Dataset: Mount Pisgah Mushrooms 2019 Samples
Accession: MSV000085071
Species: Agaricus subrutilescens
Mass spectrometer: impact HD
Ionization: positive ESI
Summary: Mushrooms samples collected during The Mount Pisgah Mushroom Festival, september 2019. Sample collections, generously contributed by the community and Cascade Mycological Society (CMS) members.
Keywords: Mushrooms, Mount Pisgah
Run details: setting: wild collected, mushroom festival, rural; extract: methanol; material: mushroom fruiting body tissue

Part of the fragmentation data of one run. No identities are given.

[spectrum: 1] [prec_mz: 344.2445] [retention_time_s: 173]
mz;norm. int.
342.1962;55
283.1707;89
282.1682;454
266.1732;194
255.1549;248
255.0999;69
253.1406;179
242.0740;54
240.1254;58
239.1240;258
237.1432;54
231.1542;133
225.1430;68
224.1312;153
223.1277;1000
221.1104;98
216.0959;70
214.0803;60
205.1160;487
186.1472;67
185.1450;544
183.1275;71
179.1318;70
178.1139;59
168.0917;403
164.0960;423
163.1002;60
136.0608;86
135.0664;80
132.0760;61
125.0453;124
121.0503;140
86.0656;768
83.0296;55
72.0477;211
70.0314;84
//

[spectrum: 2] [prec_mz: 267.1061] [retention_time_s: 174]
mz;norm. int.
267.1049;378
265.1773;194
265.1300;175
258.0959;121
257.0922;375
250.0968;123
249.0929;832
248.1359;470
247.0731;170
239.0809;662
237.0941;138
221.0668;336
164.0958;165
163.0539;160
162.0710;122
159.0924;115
159.0603;146
157.0784;109
153.0818;125
147.0581;118
137.0364;149
137.0221;146
136.0375;1000
135.0564;184
131.0595;140
120.0541;443
119.0575;140
119.0099;116
117.0429;133
110.0426;184
109.0369;130
108.0257;195
107.0576;250
105.0409;257
95.0551;122
91.0237;206
//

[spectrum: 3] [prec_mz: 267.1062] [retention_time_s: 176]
mz;norm. int.
267.1050;633
265.1773;412
265.0906;146
258.0943;151
257.0899;697
250.0966;249
249.0950;1000
241.0948;377
240.0820;151
239.0804;536
221.0677;459
195.0582;162
187.0934;148
181.0432;176
169.0766;183
163.0171;138
159.0597;184
153.0381;146
149.0730;194
149.0444;162
145.0771;210
143.0614;151
141.0454;147
137.0220;194
136.0372;389
135.0609;148
130.0405;187
129.0390;146
121.0364;160
120.0541;295
119.0592;204
118.9903;137
107.0198;249
105.0423;176
91.0230;312
84.0498;166
//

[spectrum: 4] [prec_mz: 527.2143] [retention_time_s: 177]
mz;norm. int.
525.2792;601
318.1711;493
302.1456;183
301.1427;894
301.0822;148
283.0726;1000
281.1283;199
281.0766;307
267.1071;869
265.0606;806
257.0938;301
249.0931;323
239.0827;283
229.1008;173
227.1618;150
221.0662;167
215.1207;167
213.1060;146
211.1266;204
201.1050;362
199.1618;325
197.1073;222
187.0888;172
183.1283;266
183.0921;166
173.1080;165
169.1111;216
159.0687;837
156.0553;217
136.0514;199
129.0773;213
120.0544;287
116.0435;241
110.0429;190
86.0643;444
70.0323;167
//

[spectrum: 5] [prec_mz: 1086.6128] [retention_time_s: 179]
mz;norm. int.
1086.6119;1000
982.5764;30
981.5701;68
869.4861;18
868.4788;34
773.4355;18
672.3885;22
561.3087;17
560.3106;107
559.3079;369
511.2900;30
510.2893;96
455.2669;18
454.2667;53
416.2153;15
415.2123;49
398.2032;35
397.2023;193
385.2005;23
380.1915;28
379.1894;107
353.1716;15
341.1714;32
314.1591;15
296.1477;22
226.1380;74
213.1052;25
129.0769;15
//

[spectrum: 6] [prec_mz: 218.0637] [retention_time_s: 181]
mz;norm. int.
218.0640;50
200.0520;90
173.0580;109
172.0546;1000
157.0298;52
155.0399;46
154.0421;44
144.0569;230
//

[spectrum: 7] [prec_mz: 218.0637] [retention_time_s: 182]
mz;norm. int.
200.0512;89
173.0582;113
172.0546;1000
170.0382;41
157.0303;58
155.0398;58
154.0421;49
145.0415;46
144.0566;250
132.0198;44
117.0430;52
//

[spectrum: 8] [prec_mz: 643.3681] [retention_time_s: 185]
mz;norm. int.
641.3352;71
511.2981;67
510.2852;258
415.2098;103
398.2034;154
397.2021;735
381.1949;68
380.1896;194
379.1906;1000
375.1864;68
353.1759;89
314.1594;135
309.0911;67
300.1791;90
298.1597;86
297.1526;72
296.1485;470
293.1239;510
284.1472;71
266.1356;184
235.1175;104
232.1485;184
229.1374;117
229.1060;72
214.1073;104
213.1059;616
211.1239;85
185.1097;157
185.0724;187
183.1295;143
169.1111;68
156.1149;289
129.0770;122
116.0436;172
86.0657;143
72.0480;133
//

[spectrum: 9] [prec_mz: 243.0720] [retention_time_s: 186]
mz;norm. int.
243.0721;562
227.0890;110
217.0619;79
216.0592;432
200.0629;109
199.0504;96
198.0474;879
173.0687;102
172.0656;1000
170.0495;294
157.0417;54
145.0528;220
130.0394;75
103.0253;41
//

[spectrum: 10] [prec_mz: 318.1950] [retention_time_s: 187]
mz;norm. int.
318.1943;157
316.1775;75
301.1877;200
300.1842;1000
259.1087;54
230.1104;52
229.1182;107
198.1085;45
197.0874;44
168.1177;60
159.0676;49
136.0364;50
130.0382;47
//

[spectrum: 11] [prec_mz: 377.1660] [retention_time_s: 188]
mz;norm. int.
248.1155;44
188.0179;87
161.0578;44
160.0645;95
159.0614;1000
142.0081;61
130.0245;65
127.0859;163
122.0006;209
109.0733;52
84.0133;76
//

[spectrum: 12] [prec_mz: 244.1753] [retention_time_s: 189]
mz;norm. int.
199.1687;108
198.1662;1000
180.1532;86
156.1158;208
143.1023;42
142.0985;295
138.1030;45
128.1171;40
124.0860;57
114.1007;71
95.0562;76
//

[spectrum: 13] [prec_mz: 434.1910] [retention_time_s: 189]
mz;norm. int.
432.2404;75
420.2346;61
416.2043;62
359.1507;87
315.1801;66
297.1647;78
287.1299;222
267.1587;101
267.0993;69
261.1458;62
257.1061;61
239.1581;70
239.0691;60
237.1391;65
233.0402;74
215.0929;81
208.1146;87
202.1077;121
199.1635;71
188.0503;94
184.1122;85
179.0278;190
161.9986;301
160.0635;125
159.0616;1000
155.0574;84
142.0081;92
136.0366;127
130.0257;95
127.0861;173
120.0537;171
116.0435;73
109.0723;101
86.0650;134
84.0119;79
75.9880;60
//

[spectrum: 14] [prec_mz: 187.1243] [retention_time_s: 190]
mz;norm. int.
187.1244;353
170.0467;43
169.1116;131
167.0396;107
146.0351;44
145.0473;53
143.0937;72
143.0626;75
142.0425;71
140.0269;59
131.0433;55
130.0393;50
128.0269;57
126.1010;103
126.0646;89
118.0397;81
117.0363;42
115.0275;76
109.0732;122
109.0342;46
107.0572;87
105.0465;49
101.0854;62
100.0836;1000
98.0685;81
92.0263;46
91.0242;74
84.9289;42
83.0538;215
81.0388;65
67.0201;81
//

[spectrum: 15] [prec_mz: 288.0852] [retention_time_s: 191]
mz;norm. int.
288.0845;116
270.0742;138
242.0764;168
224.0640;97
216.0672;74
215.0636;654
198.0841;199
197.0514;67
196.0682;44
187.0657;68
171.0676;67
170.0594;149
169.0544;1000
168.0477;49
160.0544;50
144.0565;98
143.0435;64
142.0412;363
115.0262;82
//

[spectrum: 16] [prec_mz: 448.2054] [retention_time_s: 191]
mz;norm. int.
446.2711;1000
445.2824;105
359.1631;106
301.1448;195
245.1747;144
237.0922;163
233.0466;93
223.0805;95
221.1586;333
210.0897;95
204.1199;97
202.1080;217
200.1110;93
193.0442;116
184.0531;130
176.0145;187
175.0685;119
173.0569;98
170.0359;133
163.0751;172
159.0622;417
156.0545;116
154.0368;297
151.0897;98
139.0727;519
139.0515;98
136.0395;135
130.0389;206
129.0390;117
127.0859;124
126.0293;214
123.0306;108
120.0544;209
116.0438;132
86.0639;272
84.0129;139
//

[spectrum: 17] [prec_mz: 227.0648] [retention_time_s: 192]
mz;norm. int.
186.0545;48
185.0510;473
168.0423;97
167.0389;1000
140.0254;150
//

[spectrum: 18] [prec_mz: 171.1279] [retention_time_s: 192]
mz;norm. int.
171.1281;323
144.0358;45
143.0368;225
116.0219;115
89.0414;211
83.0545;270
72.0115;1000
//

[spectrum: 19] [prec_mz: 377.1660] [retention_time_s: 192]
mz;norm. int.
375.2141;41
361.1534;45
250.0512;43
213.0483;58
212.0411;117
205.1127;93
197.1462;231
188.0529;41
188.0177;83
185.0766;89
184.0495;52
160.0657;79
159.0615;1000
158.0590;100
156.1151;109
151.0143;198
142.0075;52
137.0361;86
130.0260;94
129.0769;171
127.0852;138
126.0005;57
122.0009;163
120.0539;68
109.0733;46
105.0412;40
91.0229;48
84.0501;62
84.0135;104
//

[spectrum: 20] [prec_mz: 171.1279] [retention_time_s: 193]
mz;norm. int.
171.1284;160
143.0367;245
116.0232;69
115.0284;53
89.0404;150
83.0540;331
73.0151;42
72.0115;1000
//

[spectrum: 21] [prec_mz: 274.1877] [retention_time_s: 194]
mz;norm. int.
274.1864;73
256.1194;57
237.1457;77
236.0515;57
232.1654;60
215.1103;77
194.1347;74
186.1070;47
179.0840;48
173.0856;58
168.1166;293
157.0770;78
156.0592;46
144.0790;101
133.0746;75
130.0390;58
119.0574;54
95.0308;117
93.0394;50
86.0011;57
84.9973;1000
84.0497;69
//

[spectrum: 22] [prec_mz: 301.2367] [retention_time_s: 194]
mz;norm. int.
286.2036;72
267.0626;182
257.1502;59
216.1427;66
212.1466;88
212.1126;267
199.1333;60
198.1299;517
160.1111;196
158.0380;164
156.1154;135
143.1012;53
142.0986;704
142.0625;68
139.0883;102
132.0198;43
130.0391;109
126.0741;63
125.0700;762
100.0834;189
97.0715;146
86.0656;1000
//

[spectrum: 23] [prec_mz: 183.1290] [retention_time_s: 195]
mz;norm. int.
165.0467;61
145.0062;54
137.0601;67
135.0517;45
130.0412;54
109.0380;41
105.0386;46
105.0145;53
103.0260;110
99.0151;49
98.9560;109
97.9380;110
91.0222;43
84.9995;136
83.0172;122
81.0383;68
79.0225;69
77.0044;65
73.0517;96
72.9049;42
72.0476;1000
68.9993;43
//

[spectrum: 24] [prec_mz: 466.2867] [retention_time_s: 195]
mz;norm. int.
466.2867;1000
464.2707;49
463.2792;27
422.2905;35
421.2778;70
420.2794;198
331.2281;43
325.1889;25
293.2018;41
184.0534;43
175.0737;45
157.0618;199
156.0538;625
139.0862;44
139.0503;31
133.0756;28
111.0526;139
110.0432;368
104.0784;32
95.0296;25
86.0655;28
83.0542;109
72.0485;28
//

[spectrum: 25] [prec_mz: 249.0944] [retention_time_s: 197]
mz;norm. int.
249.0947;1000
247.1673;54
229.0659;64
220.0590;71
188.0489;67
179.0614;79
176.0864;55
173.1128;74
173.0398;52
170.0388;91
165.0541;80
161.1078;80
160.0545;52
159.0615;60
157.0749;77
147.0559;123
146.0826;57
146.0471;62
145.0768;134
143.0631;57
135.0577;112
133.0789;110
131.0601;130
131.0234;78
129.0408;62
123.0658;82
121.0389;86
116.0265;58
110.0448;56
109.0716;51
107.0567;105
105.0406;88
95.0552;93
93.0423;55
91.0229;126
81.0405;86
//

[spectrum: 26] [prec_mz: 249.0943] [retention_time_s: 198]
mz;norm. int.
249.0941;1000
230.0775;49
218.1231;83
201.0738;64
188.0552;49
187.0949;54
177.0770;57
175.0650;73
173.0375;64
170.0371;106
165.0463;73
164.0884;51
163.0579;52
161.0759;88
159.0652;78
159.0228;55
158.0458;64
155.0843;48
149.0766;53
147.0961;54
147.0322;50
146.0360;50
145.0767;112
145.0414;94
144.0544;59
143.0477;51
132.0583;54
131.0584;86
130.0397;58
123.0530;58
117.0422;66
110.0423;65
106.0367;59
103.0252;72
95.0567;53
93.0144;60
//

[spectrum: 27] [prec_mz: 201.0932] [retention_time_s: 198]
mz;norm. int.
185.0991;43
184.0901;61
137.0719;139
119.0583;109
117.0430;57
109.0726;303
96.0594;49
95.0556;1000
95.0204;43
93.0398;244
91.0238;299
81.0373;68
79.0232;53
71.0171;57
67.0197;92
//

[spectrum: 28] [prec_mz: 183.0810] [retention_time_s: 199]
mz;norm. int.
181.1128;53
167.0151;75
165.0700;72
147.0532;40
137.0699;95
125.0218;148
123.0542;86
121.0762;83
119.0595;236
117.0430;71
115.0258;56
109.0722;70
107.0545;83
107.0203;71
105.0413;144
104.0347;43
103.0239;71
95.0558;1000
95.0204;90
93.0399;370
91.0237;552
84.9973;55
81.0376;196
81.0022;42
80.0292;58
79.0221;160
77.0069;106
71.0153;54
69.0358;58
68.9991;72
67.0199;259
65.0043;57
//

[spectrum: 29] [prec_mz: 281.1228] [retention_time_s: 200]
mz;norm. int.
281.1212;182
266.1378;108
263.1114;114
238.1429;49
234.1582;122
233.1563;1000
232.1535;214
215.1455;355
214.1404;97
204.0602;161
190.0546;87
176.0363;58
175.0930;46
168.0589;293
161.0723;52
159.0949;55
157.0661;52
146.0383;65
145.0669;81
144.0567;95
135.0603;55
132.0561;87
131.0437;103
130.0408;153
121.0577;288
120.0528;491
119.0464;310
118.0381;114
107.0560;60
105.0413;87
104.0290;75
103.0254;89
95.0559;70
93.0379;52
92.0263;55
91.0237;68
//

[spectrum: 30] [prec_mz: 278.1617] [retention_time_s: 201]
mz;norm. int.
233.1561;113
232.1529;1000
215.1458;71
214.1414;343
204.1563;44
144.0569;74
136.0371;48
132.0559;48
131.0577;51
130.0396;127
120.0536;393
119.0463;339
118.0383;94
117.0432;52
105.0417;122
103.0255;129
95.0564;49
91.0242;57
//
